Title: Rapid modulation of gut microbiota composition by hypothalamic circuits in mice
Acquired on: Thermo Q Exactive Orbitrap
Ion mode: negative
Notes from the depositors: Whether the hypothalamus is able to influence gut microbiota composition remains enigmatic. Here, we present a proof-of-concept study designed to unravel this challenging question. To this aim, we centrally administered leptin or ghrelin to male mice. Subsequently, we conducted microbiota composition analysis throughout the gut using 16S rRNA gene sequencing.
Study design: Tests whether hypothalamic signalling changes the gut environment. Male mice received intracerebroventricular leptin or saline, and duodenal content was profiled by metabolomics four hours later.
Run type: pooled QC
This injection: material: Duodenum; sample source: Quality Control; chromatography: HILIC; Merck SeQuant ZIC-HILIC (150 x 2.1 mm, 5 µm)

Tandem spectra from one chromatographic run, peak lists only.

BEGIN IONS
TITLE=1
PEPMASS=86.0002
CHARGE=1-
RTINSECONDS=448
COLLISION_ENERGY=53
86.0002 100
68.6519 11
52.4894 10
67.3643 10
56.8868 9
76.0436 9
58.9526 8
END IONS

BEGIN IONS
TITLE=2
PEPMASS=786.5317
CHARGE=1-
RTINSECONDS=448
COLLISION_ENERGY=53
78.9594 100
283.2643 8
152.9974 6
284.2680 6
780.4927 3
330.7497 3
96.9705 2
315.6920 2
279.2339 2
72.9418 2
63.0025 2
END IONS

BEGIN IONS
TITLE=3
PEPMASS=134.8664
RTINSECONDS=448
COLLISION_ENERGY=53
134.8668 100
92.0263 31
89.0254 11
65.0145 10
END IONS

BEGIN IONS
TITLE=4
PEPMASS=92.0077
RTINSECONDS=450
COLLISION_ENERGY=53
79.0584 100
70.2289 98
66.7698 86
END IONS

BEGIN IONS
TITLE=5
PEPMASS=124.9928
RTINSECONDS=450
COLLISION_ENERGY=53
79.9578 100
124.9928 39
94.9817 16
106.9822 5
END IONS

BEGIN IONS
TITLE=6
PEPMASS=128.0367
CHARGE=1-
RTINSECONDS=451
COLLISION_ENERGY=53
128.0369 100
59.4250 12
91.9899 10
54.7783 9
104.1604 9
63.8005 9
74.1663 8
60.0790 8
END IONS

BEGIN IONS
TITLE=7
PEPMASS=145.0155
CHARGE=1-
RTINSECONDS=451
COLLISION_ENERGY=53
91.9914 100
101.0257 57
113.4034 42
104.6391 42
104.4305 38
75.1763 38
END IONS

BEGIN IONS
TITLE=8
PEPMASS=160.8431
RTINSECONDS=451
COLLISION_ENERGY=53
160.8434 100
91.9913 50
139.2099 32
97.7017 28
112.2099 27
72.5112 26
60.1372 25
85.8098 24
85.1529 23
59.5584 22
END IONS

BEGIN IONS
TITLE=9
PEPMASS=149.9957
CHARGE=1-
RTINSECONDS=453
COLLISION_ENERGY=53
149.9962 100
91.9896 63
135.2818 33
98.5293 30
51.1868 30
57.9836 29
63.6177 28
END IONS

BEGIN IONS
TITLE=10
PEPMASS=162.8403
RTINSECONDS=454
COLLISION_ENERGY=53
162.8409 100
94.0089 18
91.8930 18
158.9639 18
88.0250 17
END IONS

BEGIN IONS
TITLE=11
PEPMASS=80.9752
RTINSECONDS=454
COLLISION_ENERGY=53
57.4599 100
71.6578 96
51.4950 82
END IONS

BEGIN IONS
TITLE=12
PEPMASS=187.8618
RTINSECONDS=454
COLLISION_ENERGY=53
61.9883 100
141.8701 61
159.8804 42
91.9905 23
78.9343 10
102.1276 9
END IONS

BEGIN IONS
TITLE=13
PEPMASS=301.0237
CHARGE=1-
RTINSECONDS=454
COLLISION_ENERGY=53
79.9578 100
124.9929 45
94.9819 19
91.9882 15
106.9820 10
91.9941 10
291.8063 6
260.1469 6
55.0245 4
END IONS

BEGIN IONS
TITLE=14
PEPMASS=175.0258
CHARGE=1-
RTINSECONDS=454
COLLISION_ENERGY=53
91.9897 100
87.0094 77
88.0131 56
104.8723 53
160.0592 48
71.0143 44
END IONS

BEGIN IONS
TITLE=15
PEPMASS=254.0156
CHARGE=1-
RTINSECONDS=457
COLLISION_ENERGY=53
61.9883 100
END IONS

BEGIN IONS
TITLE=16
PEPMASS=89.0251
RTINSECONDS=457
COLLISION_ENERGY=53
89.0251 100
71.0141 3
62.8075 2
76.7865 2
64.5374 2
77.6790 2
58.1175 2
55.4955 2
57.0697 2
END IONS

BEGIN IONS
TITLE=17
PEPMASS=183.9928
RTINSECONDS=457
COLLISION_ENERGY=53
68.9958 100
69.9992 51
113.9905 26
91.9882 16
91.9941 16
112.9873 15
133.0079 7
END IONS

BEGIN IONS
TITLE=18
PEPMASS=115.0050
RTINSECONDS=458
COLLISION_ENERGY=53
71.0141 100
115.0060 77
85.0409 70
58.0769 60
END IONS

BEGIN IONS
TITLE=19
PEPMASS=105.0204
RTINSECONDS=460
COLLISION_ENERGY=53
105.0206 100
72.9935 45
59.0138 35
75.0092 25
58.9706 15
END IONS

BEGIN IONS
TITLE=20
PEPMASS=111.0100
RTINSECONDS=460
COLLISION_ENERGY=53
83.0146 100
91.9891 50
68.0568 37
END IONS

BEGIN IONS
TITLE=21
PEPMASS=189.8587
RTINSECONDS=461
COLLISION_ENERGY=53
61.9882 100
143.8664 55
161.8773 26
120.7230 13
66.3628 11
END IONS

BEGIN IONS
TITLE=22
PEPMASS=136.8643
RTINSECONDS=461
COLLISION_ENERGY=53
136.8642 100
89.1019 15
120.9371 13
66.9659 12
52.0330 11
END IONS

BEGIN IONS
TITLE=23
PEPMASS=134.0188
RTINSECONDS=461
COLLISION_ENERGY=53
116.0091 100
91.9907 98
129.0488 76
111.8709 74
END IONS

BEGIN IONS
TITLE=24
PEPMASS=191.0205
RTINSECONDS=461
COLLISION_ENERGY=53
112.9893 100
71.0140 89
102.9501 61
87.9259 56
END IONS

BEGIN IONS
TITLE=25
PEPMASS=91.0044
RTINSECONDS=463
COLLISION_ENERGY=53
86.7201 100
81.7365 95
END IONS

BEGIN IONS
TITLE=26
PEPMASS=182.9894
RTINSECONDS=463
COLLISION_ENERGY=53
68.9958 100
112.9870 26
END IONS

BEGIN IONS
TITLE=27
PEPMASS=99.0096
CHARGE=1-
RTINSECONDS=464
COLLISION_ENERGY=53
71.0141 100
91.9892 48
61.0192 46
53.9923 41
END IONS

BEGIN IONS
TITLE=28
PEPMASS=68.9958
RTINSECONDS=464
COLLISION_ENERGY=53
55.7862 100
57.1708 98
60.2596 88
END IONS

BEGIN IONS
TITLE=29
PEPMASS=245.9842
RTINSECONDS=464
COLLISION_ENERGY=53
61.9883 100
91.9916 9
219.4610 5
142.5556 5
90.4957 4
106.6864 4
80.6951 4
91.8134 4
53.8499 4
73.3533 4
59.5397 3
END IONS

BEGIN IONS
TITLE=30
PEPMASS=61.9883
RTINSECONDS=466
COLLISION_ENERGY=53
61.9884 100
END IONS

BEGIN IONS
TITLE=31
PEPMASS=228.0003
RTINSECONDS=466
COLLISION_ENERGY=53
91.9934 100
91.9884 64
144.0502 41
57.0153 34
END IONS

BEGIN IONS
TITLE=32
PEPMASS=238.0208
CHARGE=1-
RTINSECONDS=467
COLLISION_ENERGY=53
91.9919 100
87.0094 72
61.9885 65
88.0129 55
176.0296 46
116.0083 28
177.9386 15
60.0812 12
END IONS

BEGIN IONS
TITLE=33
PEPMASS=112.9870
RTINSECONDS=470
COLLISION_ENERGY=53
68.9958 100
112.9872 4
91.9897 1
END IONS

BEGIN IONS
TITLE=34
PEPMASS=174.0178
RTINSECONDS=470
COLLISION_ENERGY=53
91.9931 100
126.1483 53
162.8743 50
53.9795 38
END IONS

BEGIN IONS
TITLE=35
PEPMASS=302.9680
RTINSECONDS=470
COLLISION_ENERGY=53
87.0097 100
115.0050 31
175.0267 30
52.9215 26
294.3664 25
108.0607 22
89.0070 22
82.0655 21
END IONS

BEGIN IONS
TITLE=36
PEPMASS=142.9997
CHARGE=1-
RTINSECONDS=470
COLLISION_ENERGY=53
91.9927 100
143.0000 40
94.6562 38
76.8672 37
63.8821 30
90.1840 28
END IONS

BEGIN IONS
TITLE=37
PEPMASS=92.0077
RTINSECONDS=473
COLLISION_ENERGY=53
63.4616 100
70.8305 82
END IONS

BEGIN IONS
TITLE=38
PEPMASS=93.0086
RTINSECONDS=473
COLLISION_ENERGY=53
93.0103 100
65.0148 97
89.7812 53
68.1426 49
56.3869 47
61.8586 44
END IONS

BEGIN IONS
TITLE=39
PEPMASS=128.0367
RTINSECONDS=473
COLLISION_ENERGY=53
128.0366 100
91.9893 17
100.9190 12
79.9876 10
67.0632 9
END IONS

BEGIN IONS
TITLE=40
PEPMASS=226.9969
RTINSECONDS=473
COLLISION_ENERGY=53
71.0143 100
112.9895 83
69.9983 77
91.9881 74
71.0346 59
END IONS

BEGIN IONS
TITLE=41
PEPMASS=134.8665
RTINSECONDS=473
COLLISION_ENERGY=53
134.8669 100
92.0263 18
89.0254 8
65.0146 6
127.9032 4
END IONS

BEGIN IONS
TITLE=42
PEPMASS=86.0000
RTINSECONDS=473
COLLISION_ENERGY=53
86.0002 100
78.3055 9
END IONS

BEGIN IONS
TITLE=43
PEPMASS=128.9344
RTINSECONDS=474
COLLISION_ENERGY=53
84.9437 100
91.9887 70
70.9465 19
60.0577 18
52.0266 18
56.9219 16
51.0001 15
END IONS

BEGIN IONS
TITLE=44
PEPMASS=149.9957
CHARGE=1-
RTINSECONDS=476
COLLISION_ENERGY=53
149.9958 100
91.9902 45
106.0060 30
50.0727 27
77.0595 27
END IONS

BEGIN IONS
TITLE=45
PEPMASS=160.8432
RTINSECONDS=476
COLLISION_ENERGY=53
160.8433 100
87.6102 6
91.9922 6
91.5241 5
93.2034 5
157.7656 5
98.4281 4
98.4351 4
69.2581 4
57.4046 4
71.4316 3
END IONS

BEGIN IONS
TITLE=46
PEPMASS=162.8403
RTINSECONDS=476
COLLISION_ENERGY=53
162.8403 100
145.3579 6
91.9925 5
56.1145 5
137.9552 4
68.4221 4
END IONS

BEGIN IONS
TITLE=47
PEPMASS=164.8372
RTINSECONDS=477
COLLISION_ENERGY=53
164.8379 100
91.9901 41
91.9954 22
89.8839 18
93.8851 17
END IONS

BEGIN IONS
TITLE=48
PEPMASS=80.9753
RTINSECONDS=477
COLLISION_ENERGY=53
61.8081 100
67.0392 97
67.4002 92
END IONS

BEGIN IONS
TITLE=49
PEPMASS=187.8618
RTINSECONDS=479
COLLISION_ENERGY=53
61.9883 100
141.8696 61
159.8800 43
187.8619 5
91.9905 4
156.0862 2
96.8611 2
END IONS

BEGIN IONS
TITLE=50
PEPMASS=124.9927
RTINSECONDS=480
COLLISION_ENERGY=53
80.9656 100
79.9578 2
END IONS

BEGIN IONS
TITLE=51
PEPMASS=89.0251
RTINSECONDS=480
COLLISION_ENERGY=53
89.0251 100
71.0139 3
75.9152 2
54.0703 2
50.9865 2
END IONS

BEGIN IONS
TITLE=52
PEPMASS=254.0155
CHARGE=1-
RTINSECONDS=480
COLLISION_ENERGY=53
61.9883 100
91.9927 3
74.9674 2
81.0144 1
END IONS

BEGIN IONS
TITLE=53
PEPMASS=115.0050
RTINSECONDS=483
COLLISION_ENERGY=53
91.9886 100
91.9935 92
52.9744 65
64.4232 65
53.4759 62
50.4646 60
54.2452 59
END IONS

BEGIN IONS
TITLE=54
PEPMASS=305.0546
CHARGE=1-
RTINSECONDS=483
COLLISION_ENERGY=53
80.9656 100
91.9903 7
87.9600 2
54.9546 2
END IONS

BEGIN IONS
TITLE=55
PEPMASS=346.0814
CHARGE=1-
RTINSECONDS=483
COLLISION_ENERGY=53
80.9656 100
214.6957 4
124.9932 4
153.3673 3
209.3505 3
73.6076 3
62.1200 3
58.6454 3
52.8286 3
60.5562 3
55.5200 3
END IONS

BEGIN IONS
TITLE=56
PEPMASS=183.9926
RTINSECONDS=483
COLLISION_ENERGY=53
68.9958 100
69.9991 55
113.9904 21
91.9904 18
139.0749 10
132.1218 10
49.9991 9
98.1170 9
END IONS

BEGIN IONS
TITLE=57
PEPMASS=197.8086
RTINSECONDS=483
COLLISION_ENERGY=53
91.9909 100
122.8006 92
65.4348 75
66.5412 71
END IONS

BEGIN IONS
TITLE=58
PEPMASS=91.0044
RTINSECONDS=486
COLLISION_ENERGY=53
75.9264 100
84.1122 86
50.3607 86
53.3656 83
END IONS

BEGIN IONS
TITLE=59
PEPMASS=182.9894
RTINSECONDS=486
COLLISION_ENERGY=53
68.9959 100
112.9871 25
END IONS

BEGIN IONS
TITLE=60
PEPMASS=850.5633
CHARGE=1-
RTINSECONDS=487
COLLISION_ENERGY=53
91.9912 100
78.9595 77
850.5705 24
218.2439 15
193.0198 12
208.9258 12
END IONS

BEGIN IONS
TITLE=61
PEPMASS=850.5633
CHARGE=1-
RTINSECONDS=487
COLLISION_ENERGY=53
91.9934 100
78.9595 80
780.4830 31
91.9874 30
187.9887 20
225.8961 18
99.9796 17
END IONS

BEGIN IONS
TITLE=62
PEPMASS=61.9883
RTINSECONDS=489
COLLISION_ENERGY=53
61.9884 100
END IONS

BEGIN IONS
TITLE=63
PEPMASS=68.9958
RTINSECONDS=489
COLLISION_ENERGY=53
61.7939 100
56.2198 99
51.1888 88
END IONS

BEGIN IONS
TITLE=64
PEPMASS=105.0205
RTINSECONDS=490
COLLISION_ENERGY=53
105.0210 100
59.0138 97
72.9935 79
91.9899 69
54.0551 39
52.9307 34
END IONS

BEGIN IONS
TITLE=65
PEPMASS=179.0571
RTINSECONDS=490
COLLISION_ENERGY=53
91.9930 100
150.1769 87
146.8276 78
104.9934 73
60.9145 65
59.0137 61
END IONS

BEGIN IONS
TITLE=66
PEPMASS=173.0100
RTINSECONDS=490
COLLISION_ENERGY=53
91.9913 100
81.3663 97
144.0605 94
56.6890 92
85.7127 85
58.8035 81
67.4347 77
63.5686 76
END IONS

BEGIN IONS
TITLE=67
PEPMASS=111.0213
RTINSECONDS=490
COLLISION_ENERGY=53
91.9912 100
66.9860 13
87.1193 12
52.0558 11
END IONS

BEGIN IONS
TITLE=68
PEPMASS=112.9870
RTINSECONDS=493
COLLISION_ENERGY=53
68.9959 100
112.9873 4
101.6249 2
100.3198 2
66.4512 1
69.4575 1
END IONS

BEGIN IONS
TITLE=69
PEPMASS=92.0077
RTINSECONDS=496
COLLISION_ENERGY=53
57.4372 100
67.2773 96
62.5534 94
52.7514 85
END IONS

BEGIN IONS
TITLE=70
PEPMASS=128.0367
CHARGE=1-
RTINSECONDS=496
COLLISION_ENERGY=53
128.0369 100
101.8211 12
112.5771 12
105.2299 11
119.1272 11
63.8195 11
55.8584 11
95.7914 10
96.3669 10
51.3651 10
60.4289 10
58.7274 9
END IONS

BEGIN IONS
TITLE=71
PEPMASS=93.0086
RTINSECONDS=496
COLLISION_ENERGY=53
66.7119 100
52.9164 99
END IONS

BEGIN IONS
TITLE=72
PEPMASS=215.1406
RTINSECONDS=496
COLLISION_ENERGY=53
91.9932 100
91.9878 84
90.9456 45
57.9008 45
END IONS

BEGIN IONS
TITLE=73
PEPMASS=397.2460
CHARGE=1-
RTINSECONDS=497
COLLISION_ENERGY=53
91.9901 100
397.2478 63
183.1521 61
330.6649 45
208.2234 39
343.9109 38
END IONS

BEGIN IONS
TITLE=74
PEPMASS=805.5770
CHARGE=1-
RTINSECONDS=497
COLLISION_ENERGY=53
78.9595 100
780.6523 59
215.0737 52
146.8848 51
228.7802 47
END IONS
